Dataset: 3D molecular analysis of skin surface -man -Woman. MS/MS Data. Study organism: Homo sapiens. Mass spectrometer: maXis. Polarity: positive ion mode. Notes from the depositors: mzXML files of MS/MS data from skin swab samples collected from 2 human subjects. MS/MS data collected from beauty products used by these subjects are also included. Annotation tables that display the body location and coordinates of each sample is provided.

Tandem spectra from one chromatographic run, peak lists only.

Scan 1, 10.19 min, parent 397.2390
strong (>30%): 329.2442
medium (5-30%): 124.8953 141.0885 143.0714 243.9441 296.2953 297.3098 330.2423 357.1519 358.2021 374.1973 395.2471 395.2814 397.2434

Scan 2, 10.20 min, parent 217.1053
strong (>30%): 217.1053
medium (5-30%): 148.0770 215.0508 215.0916

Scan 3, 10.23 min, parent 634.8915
strong (>30%): 207.9642 225.1491 226.9579 228.9569 352.9049 362.9275 430.9130 437.1803 570.3125 631.1352 631.5333 632.1077 632.1743 632.3304

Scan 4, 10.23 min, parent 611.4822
strong (>30%): 141.1668 221.0862 222.0903 240.0937 282.0582 286.0132 301.0617 355.0683 356.0818 359.1561 436.2821 455.3124 606.9327 609.5139

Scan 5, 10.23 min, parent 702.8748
strong (>30%): 226.9539 377.3105 430.9155 566.8793 568.9194
medium (5-30%): 265.9569 362.9276 388.8378 463.3081 465.2374 481.2439 550.4811 566.9279 605.0958

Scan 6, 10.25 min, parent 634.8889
strong (>30%): 226.9483 294.9405 362.9247 369.1913 379.2025 430.9408 498.9056 566.8946 632.1246 633.1102 633.3157
medium (5-30%): 282.0244 632.5499 633.1755

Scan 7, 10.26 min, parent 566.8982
strong (>30%): 158.9637 226.9496 430.9148
medium (5-30%): 159.9653 231.0963 294.9610 360.6581 362.9308 363.9417 366.9124 469.3015 498.9067 519.4058 564.2017

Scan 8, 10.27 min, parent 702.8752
strong (>30%): 127.1470 158.9702 226.9549 231.0993 364.8495 366.9620 437.2173 566.8892
medium (5-30%): 227.9612 399.2012 498.9066 542.9205 633.4511 654.0228

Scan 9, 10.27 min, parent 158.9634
strong (>30%): 118.0492 146.0820

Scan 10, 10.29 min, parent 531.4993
strong (>30%): 158.9675 217.0513 226.9591 228.9658 256.9611 282.8941 329.2320 362.9408 373.2399 399.1973 430.9204 506.8668 529.3846 529.4442

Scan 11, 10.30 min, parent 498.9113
strong (>30%): 226.9504 362.9245
medium (5-30%): 226.8359 227.9509 282.2817 291.1188 294.9507 295.0976 360.9074 430.9213 458.9514 476.2974 497.3119 497.3943

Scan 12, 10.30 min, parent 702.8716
strong (>30%): 158.9642 226.9539 284.1972 362.9228 397.2950 430.9192 499.9138 566.8884 602.0983 634.8776 676.6456 699.9111
medium (5-30%): 295.9391 633.5010

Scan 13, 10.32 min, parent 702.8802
strong (>30%): 158.9651 226.9610 265.9599 294.9454 331.2532 362.9305 379.0747 430.9188 431.9142 466.2075 566.9011 633.5077 690.3635 699.5746

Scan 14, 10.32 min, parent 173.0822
strong (>30%): 91.0513 158.0959 160.1163
medium (5-30%): 122.0542

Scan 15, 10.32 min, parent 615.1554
strong (>30%): 191.0319 222.7429 294.9337 611.4568 611.5783 611.9630 612.1394 612.4788 612.5234 612.9768 613.4398
medium (5-30%): 158.9577 546.1522 612.1990

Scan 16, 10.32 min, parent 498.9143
strong (>30%): 226.9514 362.9263
medium (5-30%): 158.9667 183.0561 184.8887 196.9989 265.9599 363.9456 367.0688 430.9244 433.1744 458.9537 463.2820 465.2499

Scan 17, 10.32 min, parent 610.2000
strong (>30%): 226.9506 248.9829 266.9985 269.1495 283.0502 301.0580 348.2514 355.0699 357.0698 371.0978 404.9295 420.9825 568.4682 578.1348

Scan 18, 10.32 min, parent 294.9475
strong (>30%): 226.9508
medium (5-30%): 142.1210 158.9651 160.1289 160.9685 227.9612 228.9537 242.9694 248.9421 293.1390 293.2113 293.2448
weak (<5%): 228.1745

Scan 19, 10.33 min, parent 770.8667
strong (>30%): 226.9528 362.9271 414.2732 430.9185 634.8765 702.8648 768.5921
medium (5-30%): 227.9606 349.9319 371.2436 429.4100 446.8854 586.8607 767.5848

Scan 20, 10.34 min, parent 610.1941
strong (>30%): 268.9798 355.0681 356.0662 578.3598
medium (5-30%): 158.9634 239.0948 265.0211 266.9959 267.0481 285.0064 358.0627 371.1516 420.0074 610.1870

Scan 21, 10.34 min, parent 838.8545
strong (>30%): 226.9532 243.9412 323.1229 332.9684 362.9304 393.1931 430.9112 498.9255 533.4165 537.9020 566.9039 702.8753 809.8834 836.0718

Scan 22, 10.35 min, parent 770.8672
strong (>30%): 158.9615 362.9224 430.9078 498.9029 702.8625
medium (5-30%): 90.9744 226.9535 295.9833 384.2441 493.9757 566.8870 704.2018 710.1705 767.8646

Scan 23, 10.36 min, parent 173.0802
strong (>30%): 173.0777
medium (5-30%): 147.1001

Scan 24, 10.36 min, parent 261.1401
strong (>30%): 158.1832 185.1753

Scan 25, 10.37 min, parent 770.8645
strong (>30%): 226.9523 498.9013 634.8743
medium (5-30%): 265.9639 294.9369 362.9268 402.9501 433.2770 465.2189 490.8841 635.8760 702.8649 759.0402 770.8569

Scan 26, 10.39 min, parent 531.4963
strong (>30%): 158.9627 162.9408 173.0758 226.9502 297.1140 329.2458 331.1694 362.9261 364.9364 368.2662 430.9126 473.9115 529.2555 529.3535

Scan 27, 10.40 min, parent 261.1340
strong (>30%): 216.1489

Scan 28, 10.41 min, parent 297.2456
strong (>30%): 297.2420
medium (5-30%): 158.9625 159.9716 201.1274 226.9524 257.2471 295.1173
